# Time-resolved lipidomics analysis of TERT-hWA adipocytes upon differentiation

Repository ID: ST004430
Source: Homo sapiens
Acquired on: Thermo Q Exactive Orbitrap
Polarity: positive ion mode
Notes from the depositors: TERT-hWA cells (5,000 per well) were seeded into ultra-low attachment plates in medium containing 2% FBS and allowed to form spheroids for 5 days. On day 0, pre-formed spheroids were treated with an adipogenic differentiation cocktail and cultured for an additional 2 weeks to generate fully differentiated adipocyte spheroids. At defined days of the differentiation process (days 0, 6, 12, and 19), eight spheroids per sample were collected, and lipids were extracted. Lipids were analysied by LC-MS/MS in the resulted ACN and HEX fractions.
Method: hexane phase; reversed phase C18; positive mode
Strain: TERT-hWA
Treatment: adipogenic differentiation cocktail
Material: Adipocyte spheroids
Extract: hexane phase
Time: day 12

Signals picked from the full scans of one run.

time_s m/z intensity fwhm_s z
250 554.177 3.7e5 22 1
250 582.208 1.7e5 22 1
250 430.235 1.2e5 11 -
250 405.183 8.1e4 14 -
250 430.390 5.2e4 43 -
250 422.348 3.0e4 22 -
250 273.221 2.7e4 22 -
250 295.212 2.3e4 24 -
252 623.453 4.2e4 24 -
252 275.237 4.1e4 86 -
252 325.310 3.3e4 64 -
252 352.233 2.5e4 35 -
252 251.128 2.4e4 22 -
252 354.337 2.2e4 16 -
252 316.285 2.0e4 14 -
255 496.421 3.2e5 35 1
255 313.274 6.8e4 62 -
255 601.440 5.2e4 16 2
255 371.101 4.8e4 43 -
255 294.878 1.9e4 19 -
255 283.176 1.9e4 22 -
258 341.248 1.9e5 11 -
258 358.332 1.6e5 21 1
258 370.368 5.3e4 102 -
258 372.347 3.4e4 96 -
258 267.159 2.0e4 16 -
260 452.395 3.8e5 43 1
260 401.305 1.4e5 11 -
260 330.300 9.8e4 21 -
260 579.427 6.1e4 32 2
260 335.256 4.2e4 16 -
260 295.263 4.0e4 16 -
260 506.329 3.7e4 13 -
260 362.326 1.9e4 22 -
263 557.414 8.4e4 30 2
263 486.359 4.5e4 22 -
263 388.255 2.7e4 59 -
263 283.226 2.0e4 27 -
266 288.232 1.2e5 8 -
266 308.295 8.0e4 8 -
